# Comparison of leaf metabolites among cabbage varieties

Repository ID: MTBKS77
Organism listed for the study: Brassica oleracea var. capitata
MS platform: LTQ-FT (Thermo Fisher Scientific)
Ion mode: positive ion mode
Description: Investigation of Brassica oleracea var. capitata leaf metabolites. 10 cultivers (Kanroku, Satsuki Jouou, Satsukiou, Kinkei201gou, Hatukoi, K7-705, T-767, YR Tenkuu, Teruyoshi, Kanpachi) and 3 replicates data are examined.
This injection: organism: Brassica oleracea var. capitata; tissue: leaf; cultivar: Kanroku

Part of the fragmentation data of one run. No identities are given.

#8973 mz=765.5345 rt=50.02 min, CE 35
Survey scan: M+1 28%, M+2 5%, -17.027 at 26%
-----
(653.630, 9999)
(652.984, 6435)
(655.267, 5419)
(586.716, 3884)
(385.691, 1918)
(635.305, 1866)
(651.343, 1772)
(494.413, 1620)
(540.284, 1601)
(747.363, 1511)
(553.098, 1466)
(430.996, 1377)
(512.256, 1279)
(491.567, 1266)
-----

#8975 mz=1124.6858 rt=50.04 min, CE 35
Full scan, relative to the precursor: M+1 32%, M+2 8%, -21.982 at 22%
-----
(1066.596, 9999)
(1065.654, 7631)
(1106.636, 2486)
(1105.660, 1512)
(995.601, 723)
(994.565, 577)
(1096.640, 425)
(1038.582, 392)
(1095.620, 264)
(863.434, 236)
(1037.633, 233)
(1062.833, 185)
(1067.640, 182)
(899.612, 159)
-----

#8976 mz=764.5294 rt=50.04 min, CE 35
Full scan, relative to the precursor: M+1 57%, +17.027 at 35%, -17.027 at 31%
-----
(585.410, 9999)
(652.350, 4316)
(567.457, 1691)
(729.302, 1171)
(335.332, 1117)
(651.210, 980)
(746.405, 858)
(379.400, 496)
(596.507, 496)
(615.746, 429)
(468.779, 398)
(485.370, 384)
(711.496, 377)
(633.722, 371)
-----

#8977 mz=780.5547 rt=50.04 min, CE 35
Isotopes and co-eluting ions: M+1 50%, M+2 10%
-----
(586.550, 9999)
(618.399, 8583)
(587.476, 7070)
(502.404, 6254)
(475.195, 5717)
(500.249, 5209)
(667.387, 4423)
(668.432, 3759)
(568.470, 3647)
(554.731, 3623)
(569.652, 2834)
(720.331, 2536)
(520.444, 2439)
(617.106, 2358)
-----

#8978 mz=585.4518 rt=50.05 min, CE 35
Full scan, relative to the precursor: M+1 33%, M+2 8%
-----
(567.396, 9999)
(493.485, 6845)
(511.406, 3247)
(475.358, 2347)
(549.498, 1060)
(335.366, 884)
(515.532, 778)
(487.490, 766)
(447.471, 765)
(501.498, 732)
(461.388, 721)
(473.247, 681)
(395.370, 661)
(309.210, 638)
-----

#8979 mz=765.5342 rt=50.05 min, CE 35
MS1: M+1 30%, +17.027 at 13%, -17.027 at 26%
-----
(653.426, 9999)
(747.602, 4113)
(586.049, 3823)
(667.308, 2339)
(730.645, 1797)
(337.229, 1538)
(636.378, 1528)
(746.950, 1476)
(553.284, 1415)
(487.450, 1261)
(586.707, 1172)
(655.293, 1041)
(645.589, 984)
(706.837, 959)
-----

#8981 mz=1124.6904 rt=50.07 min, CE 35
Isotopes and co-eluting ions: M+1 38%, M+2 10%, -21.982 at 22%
-----
(1065.680, 9999)
(1066.621, 9423)
(1106.652, 2364)
(1105.693, 2242)
(994.541, 718)
(995.593, 637)
(1037.769, 388)
(1096.640, 368)
(1095.607, 353)
(1038.688, 312)
(898.544, 198)
(863.568, 185)
(864.644, 160)
(1067.620, 144)
-----

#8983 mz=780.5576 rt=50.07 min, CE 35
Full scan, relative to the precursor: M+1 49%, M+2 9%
-----
(586.476, 9999)
(500.323, 6284)
(502.477, 3281)
(518.200, 2622)
(267.763, 2551)
(494.444, 2048)
(569.653, 1822)
(618.381, 1748)
(617.415, 1615)
(334.367, 1472)
(597.135, 1391)
(667.662, 1359)
(520.331, 1257)
(469.225, 1103)
-----

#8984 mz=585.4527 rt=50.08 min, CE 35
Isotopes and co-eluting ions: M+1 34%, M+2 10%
-----
(567.497, 9999)
(493.456, 5214)
(475.495, 2905)
(511.435, 2282)
(461.312, 846)
(515.453, 805)
(487.387, 735)
(501.365, 717)
(549.417, 648)
(333.225, 627)
(337.406, 561)
(529.442, 557)
(335.271, 555)
(395.246, 543)
-----

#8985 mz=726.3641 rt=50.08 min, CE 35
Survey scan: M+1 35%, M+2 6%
-----
(627.524, 9999)
(613.375, 9706)
(709.338, 2300)
(711.777, 2008)
(444.240, 1936)
(649.856, 1854)
(364.703, 1810)
(614.743, 1628)
(341.695, 1402)
(461.042, 1367)
(473.335, 1307)
(433.188, 1169)
(582.417, 954)
(707.666, 914)
-----

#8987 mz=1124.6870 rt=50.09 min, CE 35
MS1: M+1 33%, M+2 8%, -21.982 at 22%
-----
(1066.602, 9999)
(1065.638, 6215)
(1106.625, 2292)
(1105.704, 1598)
(995.580, 635)
(994.590, 501)
(1096.728, 381)
(1038.642, 344)
(1037.668, 240)
(1095.572, 212)
(899.550, 201)
(864.574, 193)
(1067.624, 158)
(1062.702, 152)
-----

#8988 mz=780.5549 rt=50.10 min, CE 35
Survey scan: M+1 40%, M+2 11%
-----
(500.324, 9999)
(520.314, 5327)
(586.287, 3410)
(502.315, 3337)
(618.330, 3264)
(569.641, 3064)
(299.707, 2942)
(668.709, 2795)
(762.567, 2697)
(307.063, 2312)
(349.229, 2021)
(463.549, 2020)
(587.623, 1858)
(405.325, 1828)
-----

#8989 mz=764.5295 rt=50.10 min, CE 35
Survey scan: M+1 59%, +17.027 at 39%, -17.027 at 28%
-----
(585.497, 9999)
(652.339, 2551)
(651.480, 1941)
(584.858, 1368)
(567.549, 1064)
(729.167, 710)
(337.296, 626)
(493.509, 575)
(335.249, 562)
(634.603, 559)
(333.264, 557)
(553.309, 533)
(746.224, 488)
(381.331, 476)
-----

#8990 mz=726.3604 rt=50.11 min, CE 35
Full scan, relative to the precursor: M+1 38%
-----
(613.458, 9999)
(627.511, 3073)
(707.865, 2859)
(612.482, 2517)
(682.608, 2455)
(357.191, 1699)
(632.238, 1661)
(684.170, 1658)
(622.505, 1554)
(631.263, 1058)
(708.583, 1008)
(469.324, 828)
(406.311, 754)
(680.511, 734)
-----

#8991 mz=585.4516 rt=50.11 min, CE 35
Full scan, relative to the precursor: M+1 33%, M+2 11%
-----
(567.449, 9999)
(493.387, 6074)
(511.495, 3064)
(475.377, 2878)
(501.461, 1061)
(549.496, 884)
(461.225, 860)
(487.358, 774)
(473.477, 742)
(369.286, 715)
(395.487, 702)
(227.195, 696)
(463.375, 694)
(489.464, 666)
-----

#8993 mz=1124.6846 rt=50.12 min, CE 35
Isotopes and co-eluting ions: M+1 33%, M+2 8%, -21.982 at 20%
-----
(1066.595, 9999)
(1065.638, 8730)
(1106.620, 2387)
(1105.645, 2030)
(994.596, 689)
(995.589, 685)
(1096.682, 384)
(1038.647, 356)
(1037.644, 287)
(1095.623, 285)
(863.564, 197)
(898.653, 177)
(864.609, 177)
(899.581, 152)
-----

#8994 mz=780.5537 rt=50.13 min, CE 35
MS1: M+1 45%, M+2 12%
-----
(500.324, 9999)
(586.404, 4414)
(502.415, 3913)
(520.234, 2961)
(551.559, 2627)
(597.219, 2553)
(618.369, 2370)
(281.124, 2165)
(392.425, 2044)
(336.080, 1930)
(464.235, 1900)
(635.776, 1865)
(697.243, 1831)
(667.324, 1792)
-----

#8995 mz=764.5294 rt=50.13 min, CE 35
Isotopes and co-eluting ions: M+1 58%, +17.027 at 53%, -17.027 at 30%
-----
(585.432, 9999)
(652.498, 3437)
(567.529, 1692)
(651.525, 1609)
(747.564, 1115)
(746.339, 804)
(333.216, 767)
(729.255, 713)
(489.217, 666)
(335.115, 608)
(493.489, 594)
(745.249, 576)
(749.879, 567)
(555.466, 517)
-----

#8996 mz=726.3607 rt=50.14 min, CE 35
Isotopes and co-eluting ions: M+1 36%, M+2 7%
-----
(613.398, 9999)
(707.655, 5039)
(708.435, 2165)
(547.354, 1839)
(463.563, 1708)
(573.144, 1412)
(627.358, 1409)
(557.346, 1316)
(448.301, 1301)
(646.190, 1209)
(472.130, 1177)
(637.518, 1072)
(372.278, 963)
(424.362, 912)
-----

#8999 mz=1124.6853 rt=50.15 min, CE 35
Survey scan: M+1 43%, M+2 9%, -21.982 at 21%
-----
(1066.627, 9999)
(1065.617, 5668)
(1106.696, 2452)
(1105.652, 1399)
(995.617, 673)
(994.631, 447)
(1096.653, 365)
(1038.693, 363)
(1037.823, 252)
(863.435, 209)
(864.418, 208)
(1067.549, 187)
(1062.758, 171)
(1095.670, 170)
-----

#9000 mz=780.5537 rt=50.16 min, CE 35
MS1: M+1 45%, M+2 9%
-----
(518.308, 9999)
(585.711, 9340)
(548.644, 8681)
(234.125, 8422)
(597.481, 8158)
(495.383, 7035)
(667.726, 6752)
(502.448, 6103)
(704.652, 6015)
(500.165, 5976)
(520.471, 5864)
(392.434, 5678)
(572.389, 5219)
(637.494, 4941)
-----

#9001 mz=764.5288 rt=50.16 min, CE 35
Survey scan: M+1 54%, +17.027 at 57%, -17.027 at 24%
-----
(585.514, 9999)
(652.502, 5146)
(651.377, 4314)
(729.438, 1903)
(746.387, 1567)
(634.595, 1546)
(747.597, 1279)
(511.285, 1169)
(567.395, 1045)
(732.597, 935)
(333.010, 825)
(587.487, 772)
(541.232, 751)
(501.457, 672)
-----

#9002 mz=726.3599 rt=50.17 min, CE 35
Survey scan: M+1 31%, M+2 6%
-----
(614.362, 9999)
(613.250, 8734)
(470.539, 5165)
(627.561, 5004)
(583.522, 4863)
(639.361, 4587)
(645.646, 4426)
(690.637, 4218)
(612.335, 4060)
(615.032, 3972)
(636.364, 3879)
(707.181, 3620)
(632.819, 3169)
(708.383, 3149)
-----

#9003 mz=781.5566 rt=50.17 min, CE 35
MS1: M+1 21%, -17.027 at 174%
-----
(669.310, 9999)
(500.366, 9467)
(520.438, 6684)
(502.488, 4611)
(518.233, 3679)
(521.436, 3562)
(501.380, 2448)
(496.536, 1841)
(477.581, 1511)
(519.628, 1490)
(493.269, 1410)
(763.376, 1301)
(664.541, 1283)
(609.393, 1216)
-----

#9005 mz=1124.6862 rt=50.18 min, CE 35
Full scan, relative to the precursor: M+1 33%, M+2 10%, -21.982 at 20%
-----
(1066.609, 9999)
(1065.607, 5488)
(1106.693, 2494)
(1105.676, 1279)
(995.565, 712)
(1096.795, 402)
(994.567, 347)
(1038.578, 331)
(1067.606, 248)
(899.434, 194)
(1095.671, 191)
(864.491, 167)
(1037.764, 167)
(949.724, 150)
-----

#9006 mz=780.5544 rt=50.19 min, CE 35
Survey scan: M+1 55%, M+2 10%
-----
(597.385, 9999)
(502.487, 7216)
(520.447, 7001)
(518.306, 6782)
(586.372, 6010)
(500.510, 5659)
(667.498, 4389)
(668.178, 3730)
(339.401, 3237)
(504.029, 2932)
(663.546, 2751)
(744.333, 2488)
(582.414, 2356)
(297.972, 2059)
-----

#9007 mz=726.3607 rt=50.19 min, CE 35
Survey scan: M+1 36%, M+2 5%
-----
(596.361, 9999)
(708.085, 8803)
(613.374, 4045)
(608.961, 1422)
(597.497, 1089)
(708.941, 732)
(428.491, 638)
(724.697, 594)
(553.533, 549)
(363.426, 543)
(614.608, 466)
(609.706, 420)
(612.672, 411)
(335.214, 360)
-----

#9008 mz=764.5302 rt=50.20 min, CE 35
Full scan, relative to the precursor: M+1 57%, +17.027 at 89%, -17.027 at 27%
-----
(585.405, 9999)
(652.566, 4670)
(567.538, 3342)
(746.282, 2457)
(651.392, 1842)
(553.460, 1697)
(654.437, 1079)
(722.627, 676)
(729.351, 650)
(469.468, 641)
(333.301, 617)
(335.212, 546)
(552.308, 515)
(578.640, 494)
-----

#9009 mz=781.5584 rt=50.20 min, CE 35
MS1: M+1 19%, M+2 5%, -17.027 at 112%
-----
(669.575, 9999)
(500.398, 5624)
(502.340, 4004)
(501.422, 3574)
(763.238, 3569)
(520.461, 3391)
(572.621, 2203)
(668.478, 2091)
(721.423, 1485)
(598.744, 1470)
(503.514, 1338)
(745.202, 1327)
(698.289, 1067)
(582.520, 993)
-----

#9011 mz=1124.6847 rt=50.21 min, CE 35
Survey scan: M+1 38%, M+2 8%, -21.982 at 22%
-----
(1066.610, 9999)
(1065.646, 9867)
(1105.678, 2241)
(1106.642, 2149)
(994.587, 764)
(995.613, 649)
(1038.641, 349)
(1037.602, 340)
(1096.665, 325)
(1095.612, 316)
(1067.543, 241)
(898.599, 216)
(863.593, 211)
(1062.783, 155)
-----

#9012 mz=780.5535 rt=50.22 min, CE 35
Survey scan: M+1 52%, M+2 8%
-----
(500.397, 9999)
(668.163, 8300)
(518.281, 4909)
(520.346, 4643)
(597.231, 3772)
(762.909, 3386)
(618.148, 3039)
(502.231, 2341)
(384.379, 2282)
(513.450, 2187)
(342.019, 2124)
(222.154, 2116)
(333.060, 1960)
(736.659, 1719)
-----

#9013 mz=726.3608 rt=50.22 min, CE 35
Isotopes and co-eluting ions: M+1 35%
-----
(613.587, 9999)
(413.217, 9413)
(707.711, 8334)
(627.171, 7841)
(499.411, 5995)
(612.985, 5976)
(628.368, 5522)
(693.801, 4941)
(640.425, 4509)
(682.565, 4433)
(282.030, 4272)
(377.377, 4108)
(449.486, 3376)
(596.089, 3344)
-----

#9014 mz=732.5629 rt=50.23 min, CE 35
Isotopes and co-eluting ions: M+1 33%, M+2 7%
-----
(570.328, 9999)
(620.488, 2568)
(552.576, 1066)
(714.614, 370)
(715.421, 316)
(534.459, 308)
(598.661, 272)
(619.715, 261)
(501.398, 235)
(602.574, 196)
(299.166, 142)
(547.147, 138)
(503.556, 120)
(221.144, 113)
-----

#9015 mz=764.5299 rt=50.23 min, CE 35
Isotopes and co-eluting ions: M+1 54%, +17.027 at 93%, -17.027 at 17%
-----
(585.454, 9999)
(652.400, 6025)
(567.518, 4287)
(651.474, 4033)
(746.821, 3308)
(729.337, 2469)
(745.811, 1526)
(321.272, 882)
(376.430, 843)
(715.219, 836)
(493.258, 694)
(485.446, 602)
(334.666, 598)
(748.052, 549)
-----

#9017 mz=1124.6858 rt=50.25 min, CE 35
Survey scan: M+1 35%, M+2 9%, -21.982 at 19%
-----
(1066.633, 9999)
(1065.657, 8056)
(1106.638, 2522)
(1105.635, 1805)
(995.556, 740)
(994.576, 625)
(1038.660, 490)
(1096.602, 319)
(1095.498, 238)
(863.470, 223)
(864.485, 218)
(1037.659, 192)
(1062.730, 164)
(1067.547, 146)
-----

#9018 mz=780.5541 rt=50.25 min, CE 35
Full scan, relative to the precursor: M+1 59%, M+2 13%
-----
(518.340, 9999)
(502.333, 9003)
(500.442, 7631)
(668.545, 7187)
(721.457, 4960)
(702.977, 3779)
(266.983, 2856)
(455.436, 2629)
(585.544, 2463)
(261.008, 2419)
(667.745, 2373)
(502.999, 2368)
(504.090, 2256)
(617.300, 2181)
-----

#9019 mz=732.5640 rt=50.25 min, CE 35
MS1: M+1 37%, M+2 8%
-----
(570.381, 9999)
(620.444, 2246)
(552.391, 906)
(611.068, 369)
(714.687, 281)
(634.511, 151)
(534.500, 150)
(571.278, 134)
(596.316, 128)
(590.915, 119)
(598.570, 110)
(495.930, 105)
-----

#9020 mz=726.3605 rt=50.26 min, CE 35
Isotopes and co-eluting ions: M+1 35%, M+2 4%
-----
(613.128, 9999)
(707.445, 6078)
(708.606, 5029)
(627.720, 4936)
(613.780, 3122)
(457.160, 2981)
(595.607, 2634)
(577.499, 2469)
(441.368, 2385)
(293.111, 2195)
(614.612, 1980)
(693.480, 1968)
(367.205, 1849)
(698.651, 1826)
-----

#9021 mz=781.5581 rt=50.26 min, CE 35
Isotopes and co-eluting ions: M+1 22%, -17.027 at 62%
-----
(502.437, 9999)
(669.455, 6830)
(518.368, 5869)
(520.242, 5649)
(500.375, 4899)
(553.501, 3303)
(548.442, 2448)
(732.847, 2003)
(625.315, 1980)
(521.289, 1777)
(499.214, 1772)
(306.016, 1744)
(745.928, 1672)
(597.349, 1429)
-----

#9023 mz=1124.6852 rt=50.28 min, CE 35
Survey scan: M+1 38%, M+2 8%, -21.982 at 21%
-----
(1066.646, 9999)
(1065.693, 6972)
(1106.635, 2612)
(1105.627, 1553)
(995.593, 649)
(994.568, 624)
(1038.566, 413)
(1096.682, 376)
(1095.663, 275)
(1037.587, 236)
(1062.800, 181)
(863.423, 169)
(949.550, 141)
(898.640, 125)
-----

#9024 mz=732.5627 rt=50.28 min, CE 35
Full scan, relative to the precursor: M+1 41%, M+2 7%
-----
(570.394, 9999)
(620.549, 1050)
(552.306, 606)
(619.822, 292)
(714.325, 189)
(598.604, 148)
-----

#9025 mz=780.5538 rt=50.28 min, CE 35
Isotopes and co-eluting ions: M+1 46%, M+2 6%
-----
(502.405, 9999)
(586.546, 5146)
(520.179, 3200)
(668.654, 3025)
(618.456, 2798)
(548.829, 2756)
(500.323, 2036)
(721.473, 1783)
(282.149, 1739)
(762.560, 1734)
(760.929, 1472)
(749.680, 1359)
(516.407, 1333)
(744.154, 1260)
-----

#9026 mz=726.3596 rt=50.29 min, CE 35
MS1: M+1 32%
-----
(613.394, 9999)
(707.657, 4792)
(627.491, 3708)
(708.487, 3117)
(614.313, 2478)
(612.599, 2375)
(682.402, 1944)
(497.559, 1640)
(333.051, 1542)
(319.390, 1487)
(644.512, 1482)
(425.708, 1429)
(615.235, 1120)
(472.911, 1074)
-----

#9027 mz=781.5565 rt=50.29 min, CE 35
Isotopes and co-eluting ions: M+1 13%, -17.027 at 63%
-----
(763.294, 9999)
(500.377, 8002)
(669.658, 4709)
(503.404, 4199)
(745.781, 3576)
(707.681, 2334)
(519.497, 2115)
(501.426, 2051)
(722.547, 2024)
(729.126, 1948)
(430.902, 1529)
(598.169, 1369)
(635.014, 1280)
(754.425, 1229)
-----

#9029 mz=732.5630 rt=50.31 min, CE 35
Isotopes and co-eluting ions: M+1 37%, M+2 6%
-----
(570.413, 9999)
(552.520, 893)
(620.442, 588)
(619.376, 352)
(714.557, 210)
(715.249, 127)
(611.119, 125)
(534.487, 115)
(713.727, 106)
(700.825, 105)
-----

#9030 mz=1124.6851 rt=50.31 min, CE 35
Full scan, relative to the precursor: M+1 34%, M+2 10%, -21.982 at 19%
-----
(1066.612, 9999)
(1065.637, 5873)
(1106.750, 2281)
(1105.810, 1715)
(995.567, 617)
(994.569, 505)
(1038.746, 383)
(1096.622, 358)
(863.441, 226)
(899.541, 218)
(1067.415, 207)
(1062.675, 178)
(1037.632, 173)
(1095.633, 166)
-----

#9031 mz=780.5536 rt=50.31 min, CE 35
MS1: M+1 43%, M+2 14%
-----
(520.456, 9999)
(500.408, 8246)
(728.398, 5493)
(372.690, 5161)
(618.506, 4919)
(668.482, 4704)
(529.435, 3950)
(494.467, 3737)
(315.382, 3320)
(283.882, 3217)
(682.381, 3059)
(553.775, 2961)
(569.254, 2614)
(339.363, 2231)
-----

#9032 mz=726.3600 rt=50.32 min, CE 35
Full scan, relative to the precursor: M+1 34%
-----
(613.457, 9999)
(707.711, 5170)
(627.548, 4743)
(469.050, 3986)
(601.091, 3000)
(708.362, 2524)
(499.384, 2308)
(697.530, 2001)
(681.589, 1759)
(497.243, 1532)
(614.626, 1522)
(625.758, 1493)
(628.323, 1489)
(641.611, 1346)
-----

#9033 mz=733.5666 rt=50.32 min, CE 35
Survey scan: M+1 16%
-----
(571.445, 9999)
(570.428, 1717)
(621.377, 1317)
(635.466, 532)
(716.174, 525)
(553.489, 431)
(612.056, 383)
(649.708, 339)
(715.548, 336)
(616.825, 312)
(599.667, 263)
(590.361, 259)
(619.525, 256)
(343.344, 246)
-----

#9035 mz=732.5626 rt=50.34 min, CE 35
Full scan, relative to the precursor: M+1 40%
-----
(570.355, 9999)
(620.383, 917)
(552.589, 760)
(619.326, 347)
(714.259, 342)
(551.925, 148)
(571.041, 124)
-----

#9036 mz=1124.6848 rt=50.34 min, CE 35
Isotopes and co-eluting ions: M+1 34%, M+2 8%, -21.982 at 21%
-----
(1066.629, 9999)
(1065.672, 3654)
(1106.680, 2341)
(1105.785, 843)
(995.673, 734)
(1096.687, 430)
(1038.634, 405)
(994.711, 321)
(1067.646, 245)
(1037.646, 174)
(864.663, 165)
(899.603, 159)
(1095.830, 157)
(949.631, 139)
-----

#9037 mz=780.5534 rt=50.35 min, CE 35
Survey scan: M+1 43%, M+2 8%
-----
(502.157, 9999)
(520.237, 9921)
(744.407, 4868)
(736.466, 3654)
(722.521, 3493)
(607.516, 3462)
(752.460, 2988)
(697.599, 1769)
(564.633, 1706)
(597.094, 1637)
(320.294, 1431)
(500.395, 1417)
(261.105, 1268)
(343.039, 1152)
-----

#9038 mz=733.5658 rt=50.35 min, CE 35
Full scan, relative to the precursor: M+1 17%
-----
(571.470, 9999)
(621.514, 1857)
(553.411, 600)
(715.398, 594)
(570.315, 556)
(620.346, 390)
(425.322, 286)
(635.488, 284)
(317.111, 272)
(453.092, 233)
(623.414, 219)
(716.089, 213)
(440.473, 201)
(552.596, 187)
-----

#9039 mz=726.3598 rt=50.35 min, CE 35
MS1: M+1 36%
-----
(614.298, 9999)
(613.367, 7655)
(631.599, 3481)
(472.893, 2425)
(651.333, 2170)
(553.588, 1976)
(628.522, 1947)
(487.728, 1611)
(632.536, 1589)
(498.525, 1148)
(417.330, 1107)
(397.338, 1095)
(448.421, 1091)
(517.031, 1081)
-----

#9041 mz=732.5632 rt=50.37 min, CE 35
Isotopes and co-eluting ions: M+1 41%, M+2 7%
-----
(570.340, 9999)
(552.469, 977)
(620.446, 688)
(714.450, 366)
(619.475, 300)
(598.392, 129)
-----

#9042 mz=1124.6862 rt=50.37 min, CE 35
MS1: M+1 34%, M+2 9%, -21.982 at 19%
-----
(1066.647, 9999)
(1065.651, 9086)
(1106.632, 2729)
(1105.634, 1976)
(995.676, 679)
(994.564, 648)
(1095.652, 398)
(1038.673, 388)
(1096.730, 381)
(1037.689, 330)
(863.406, 248)
(864.559, 228)
(899.558, 168)
(1067.552, 154)
-----

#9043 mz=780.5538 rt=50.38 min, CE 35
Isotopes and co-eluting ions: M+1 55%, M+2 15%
-----
(502.473, 9999)
(667.435, 6801)
(500.331, 6171)
(520.372, 5746)
(551.590, 2517)
(666.523, 1929)
(761.980, 1908)
(281.251, 1902)
(493.458, 1694)
(668.431, 1610)
(518.376, 1588)
(639.311, 1542)
(448.129, 1377)
(388.974, 1348)
-----

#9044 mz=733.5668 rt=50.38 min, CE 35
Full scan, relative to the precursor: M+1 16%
-----
(571.487, 9999)
(570.569, 3393)
(621.627, 1462)
(715.207, 1089)
(553.429, 850)
(408.038, 506)
(701.616, 410)
(552.646, 396)
(451.328, 367)
(635.569, 311)
(599.518, 299)
(452.520, 298)
(715.904, 264)
(706.057, 221)
-----

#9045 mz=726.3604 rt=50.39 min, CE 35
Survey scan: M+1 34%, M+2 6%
-----
(613.441, 9999)
(708.425, 3108)
(371.331, 2719)
(707.408, 2218)
(331.203, 2189)
(470.445, 2053)
(469.205, 1876)
(655.527, 1593)
(614.606, 1493)
(426.915, 1304)
(347.336, 1216)
(683.786, 1093)
(569.362, 931)
(369.963, 909)
-----

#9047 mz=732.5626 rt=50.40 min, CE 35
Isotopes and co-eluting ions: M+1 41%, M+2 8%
-----
(570.325, 9999)
(552.458, 898)
(620.474, 535)
(619.393, 460)
(714.403, 334)
(534.205, 120)
-----

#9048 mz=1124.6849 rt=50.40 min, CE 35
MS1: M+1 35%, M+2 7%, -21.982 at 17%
-----
(1066.652, 9999)
(1065.678, 9916)
(1106.677, 2590)
(1105.663, 2364)
(995.578, 705)
(994.522, 682)
(1095.563, 497)
(1037.646, 358)
(1038.608, 345)
(863.547, 283)
(1096.753, 257)
(864.552, 236)
(898.668, 194)
(899.561, 178)
-----

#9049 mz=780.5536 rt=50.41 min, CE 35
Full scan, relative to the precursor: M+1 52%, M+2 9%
-----
(502.470, 9999)
(722.556, 7533)
(520.417, 7026)
(500.327, 5869)
(518.403, 5371)
(668.471, 4455)
(595.217, 3982)
(667.464, 3672)
(726.953, 3381)
(600.396, 2929)
(762.469, 2583)
(697.385, 2192)
(531.635, 1981)
(290.357, 1772)
-----

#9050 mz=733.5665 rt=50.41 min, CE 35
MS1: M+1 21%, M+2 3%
-----
(571.271, 9999)
(570.315, 3205)
(553.565, 1819)
(621.501, 500)
(594.849, 471)
(715.466, 371)
(714.732, 355)
(481.517, 319)
(552.427, 310)
(716.495, 280)
(507.595, 258)
(676.920, 213)
(321.981, 193)
(665.241, 187)
-----

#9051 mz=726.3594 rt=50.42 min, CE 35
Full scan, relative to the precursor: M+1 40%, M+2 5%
-----
(707.389, 9999)
(614.500, 7675)
(689.095, 4960)
(681.580, 3488)
(523.389, 2895)
(666.519, 2622)
(463.361, 2617)
(613.651, 2539)
(465.423, 2398)
(625.465, 2242)
(693.512, 2149)
(396.854, 2058)
(631.243, 1969)
(612.737, 1958)
-----

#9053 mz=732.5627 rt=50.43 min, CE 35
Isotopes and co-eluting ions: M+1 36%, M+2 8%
-----
(570.377, 9999)
(552.564, 945)
(620.454, 501)
(714.415, 223)
(619.459, 202)
(534.366, 127)
-----

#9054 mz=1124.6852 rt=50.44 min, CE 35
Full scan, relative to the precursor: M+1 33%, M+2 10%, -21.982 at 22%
-----
(1066.682, 9999)
(1065.793, 7040)
(1106.620, 2705)
(1105.654, 1411)
(995.472, 857)
(994.481, 462)
(1096.716, 408)
(1038.615, 402)
(1095.694, 247)
(864.630, 231)
(1037.623, 198)
(1067.758, 167)
(863.351, 151)
(899.653, 141)
-----

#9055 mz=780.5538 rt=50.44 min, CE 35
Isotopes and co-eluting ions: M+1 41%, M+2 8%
-----
(502.361, 9999)
(744.851, 8500)
(500.355, 4985)
(736.577, 4931)
(721.110, 4428)
(520.221, 4387)
(639.160, 4099)
(372.844, 3249)
(668.309, 2990)
(518.474, 2863)
(762.683, 2282)
(752.532, 1622)
(572.576, 1600)
(429.317, 1587)
-----

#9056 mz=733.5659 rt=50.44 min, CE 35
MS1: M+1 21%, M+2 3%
-----
(571.439, 9999)
(621.372, 1510)
(570.429, 1460)
(553.455, 786)
(715.437, 727)
(703.425, 384)
(635.052, 372)
(577.312, 362)
(627.825, 361)
(635.672, 325)
(705.592, 325)
(677.437, 300)
(658.893, 226)
(679.796, 189)
-----

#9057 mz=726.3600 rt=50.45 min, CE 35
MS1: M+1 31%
-----
(613.525, 9999)
(707.584, 5512)
(515.273, 3952)
(355.298, 2949)
(614.757, 2223)
(557.494, 1627)
(539.198, 1534)
(600.456, 1428)
(596.628, 1424)
(442.485, 1385)
(626.689, 1360)
(632.739, 1262)
(593.311, 1239)
(627.498, 1214)
-----

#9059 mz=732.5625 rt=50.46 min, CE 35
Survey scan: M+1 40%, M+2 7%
-----
(570.355, 9999)
(552.558, 793)
(620.537, 471)
(619.399, 261)
(714.438, 205)
-----

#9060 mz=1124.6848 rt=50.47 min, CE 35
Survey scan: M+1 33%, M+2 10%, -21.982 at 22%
-----
(1066.609, 9999)
(1065.643, 8363)
(1106.637, 2505)
(1105.611, 1900)
(995.695, 738)
(994.578, 682)
(1096.644, 402)
(1038.667, 361)
(1037.765, 338)
(1095.577, 290)
(863.466, 268)
(864.516, 209)
(898.536, 209)
(1067.507, 199)
-----

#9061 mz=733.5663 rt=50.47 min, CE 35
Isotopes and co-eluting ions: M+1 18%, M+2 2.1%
-----
(571.406, 9999)
(570.755, 5756)
(621.412, 1770)
(715.379, 1587)
(553.012, 1393)
(592.402, 573)
(612.237, 493)
(635.525, 427)
(536.612, 375)
(267.179, 358)
(593.194, 327)
(551.386, 301)
(572.024, 299)
(423.378, 259)
-----

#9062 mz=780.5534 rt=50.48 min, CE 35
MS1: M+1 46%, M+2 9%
-----
(502.502, 9999)
(668.540, 9623)
(520.459, 8598)
(500.481, 7680)
(597.418, 6284)
(505.195, 6035)
(519.677, 4480)
(463.348, 4172)
(667.522, 3982)
(682.676, 3964)
(335.067, 2827)
(582.070, 2820)
(663.189, 2610)
(522.787, 2600)
-----

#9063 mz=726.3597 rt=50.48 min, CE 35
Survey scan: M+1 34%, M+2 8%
-----
(613.508, 9999)
(707.977, 4152)
(631.399, 4099)
(627.556, 3896)
(614.776, 3213)
(697.378, 2458)
(515.337, 2057)
(681.501, 1600)
(689.541, 1501)
(707.364, 1481)
(325.363, 1431)
(700.046, 1376)
(564.367, 1199)
(226.860, 1102)
-----

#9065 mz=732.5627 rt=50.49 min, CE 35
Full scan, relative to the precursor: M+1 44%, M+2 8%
-----
(570.404, 9999)
(552.508, 801)
(620.509, 289)
(619.474, 262)
(714.322, 179)
-----

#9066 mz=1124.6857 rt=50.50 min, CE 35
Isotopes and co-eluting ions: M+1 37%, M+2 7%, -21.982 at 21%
-----
(1066.658, 9999)
(1065.701, 6625)
(1106.685, 2267)
(1105.812, 1618)
(995.555, 620)
(994.540, 537)
(1038.611, 479)
(1096.643, 452)
(1095.684, 243)
(1037.651, 220)
(864.604, 174)
(1067.698, 170)
(863.558, 166)
(899.604, 154)
-----

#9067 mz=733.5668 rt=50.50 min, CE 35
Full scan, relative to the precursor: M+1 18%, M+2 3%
-----
(571.426, 9999)
(570.382, 1921)
(706.694, 989)
(715.327, 981)
(635.182, 928)
(453.074, 907)
(621.644, 907)
(553.530, 884)
(454.479, 541)
(535.610, 501)
(716.378, 498)
(521.632, 449)
(368.440, 420)
(596.292, 379)
-----

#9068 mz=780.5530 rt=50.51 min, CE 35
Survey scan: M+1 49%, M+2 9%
-----
(500.389, 9999)
(502.266, 4621)
(518.318, 3413)
(668.768, 2890)
(719.558, 2153)
(597.278, 1809)
(598.442, 1322)
(418.653, 1195)
(587.517, 1085)
(667.670, 760)
(350.154, 721)
(520.041, 581)
(762.693, 485)
(744.806, 463)
-----

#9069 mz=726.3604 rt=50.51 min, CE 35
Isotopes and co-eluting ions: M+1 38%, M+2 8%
-----
(613.508, 9999)
(682.413, 4233)
(634.425, 3569)
(707.591, 3022)
(679.780, 1566)
(297.188, 1438)
(413.184, 1391)
(655.379, 1365)
(275.258, 1294)
(381.400, 1210)
(622.395, 1200)
(611.491, 1164)
(595.791, 1161)
(625.377, 1137)
-----

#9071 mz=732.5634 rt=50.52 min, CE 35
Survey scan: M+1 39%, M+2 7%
-----
(570.394, 9999)
(552.433, 880)
(620.446, 474)
(619.580, 227)
(714.288, 159)
(534.443, 103)
-----

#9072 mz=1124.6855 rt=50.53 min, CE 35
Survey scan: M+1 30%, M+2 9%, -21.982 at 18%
-----
(1066.590, 9999)
(1065.615, 6845)
(1106.598, 2401)
(1105.654, 1586)
(995.661, 793)
(994.509, 572)
(1038.597, 413)
(1096.640, 355)
(1037.689, 254)
(1095.615, 231)
(863.500, 222)
(864.519, 187)
(899.547, 178)
(1062.682, 152)
-----

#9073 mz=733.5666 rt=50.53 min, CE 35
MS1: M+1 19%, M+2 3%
-----
(571.428, 9999)
(570.654, 2885)
(553.494, 1774)
(621.311, 1079)
(645.417, 1030)
(635.473, 679)
(715.142, 561)
(652.338, 430)
(716.062, 383)
(521.283, 381)
(552.468, 361)
(619.565, 285)
(535.538, 276)
(559.136, 250)
-----

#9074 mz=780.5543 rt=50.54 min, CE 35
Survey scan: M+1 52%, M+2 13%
-----
(502.470, 9999)
(500.519, 7177)
(518.495, 3269)
(515.343, 3008)
(762.826, 2690)
(520.537, 2646)
(516.328, 2644)
(270.230, 2292)
(283.317, 2096)
(268.171, 2052)
(282.108, 1863)
(371.917, 1775)
(444.369, 1597)
(587.397, 1285)
-----

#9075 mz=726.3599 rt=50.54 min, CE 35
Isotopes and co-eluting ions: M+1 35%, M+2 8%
-----
(627.464, 9999)
(645.486, 8417)
(333.190, 7963)
(652.185, 7812)
(441.254, 7089)
(707.539, 6606)
(708.270, 4677)
(570.495, 4226)
(613.471, 3962)
(514.216, 3654)
(612.522, 3501)
(698.304, 3359)
(443.071, 3266)
(611.401, 3042)
-----

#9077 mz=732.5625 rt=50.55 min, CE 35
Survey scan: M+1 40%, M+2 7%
-----
(570.368, 9999)
(552.556, 814)
(620.358, 355)
(714.437, 172)
(619.395, 170)
-----

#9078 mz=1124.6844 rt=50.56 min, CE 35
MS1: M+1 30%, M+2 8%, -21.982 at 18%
-----
(1066.632, 9999)
(1065.640, 7109)
(1106.657, 2580)
(1105.625, 1722)
(995.572, 657)
(994.565, 539)
(1038.611, 366)
(1096.680, 310)
(863.485, 261)
(1095.670, 260)
(864.616, 250)
(1037.649, 247)
(1067.641, 209)
(1062.810, 138)
-----

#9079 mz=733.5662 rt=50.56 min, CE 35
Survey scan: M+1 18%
-----
(571.469, 9999)
(570.318, 2480)
(621.362, 2125)
(715.481, 1050)
(553.281, 992)
(619.648, 518)
(553.889, 485)
(599.625, 477)
(653.502, 361)
(687.596, 359)
(686.507, 354)
(612.103, 346)
(697.841, 322)
(497.569, 321)
-----

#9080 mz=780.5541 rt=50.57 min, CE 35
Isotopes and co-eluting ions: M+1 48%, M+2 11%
-----
(549.485, 9999)
(500.377, 6054)
(502.326, 5493)
(667.341, 3144)
(697.476, 3044)
(745.309, 2849)
(506.725, 2654)
(668.266, 2558)
(520.539, 2221)
(355.193, 2104)
(334.250, 1830)
(374.796, 1631)
(717.752, 1407)
(744.641, 1315)
-----

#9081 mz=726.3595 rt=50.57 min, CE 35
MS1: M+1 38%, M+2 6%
-----
(707.592, 9999)
(613.586, 9896)
(710.042, 1914)
(627.598, 1905)
(633.359, 1586)
(614.422, 1523)
(596.474, 1373)
(631.489, 1163)
(474.938, 1119)
(580.424, 1077)
(636.602, 1031)
(518.445, 987)
(708.311, 843)
(709.337, 840)
-----

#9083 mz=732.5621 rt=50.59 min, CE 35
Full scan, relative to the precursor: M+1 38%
-----
(570.353, 9999)
(552.501, 930)
(619.501, 349)
(620.528, 262)
(714.513, 236)
-----

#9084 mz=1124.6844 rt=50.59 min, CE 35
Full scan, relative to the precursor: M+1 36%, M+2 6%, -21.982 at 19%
-----
(1066.650, 9999)
(1065.698, 6513)
(1106.664, 2780)
(1105.648, 1417)
(995.538, 740)
(994.531, 483)
(1096.641, 456)
(1038.604, 408)
(1095.589, 286)
(864.526, 223)
(1037.689, 182)
(899.561, 161)
(863.569, 158)
(1062.681, 142)
-----
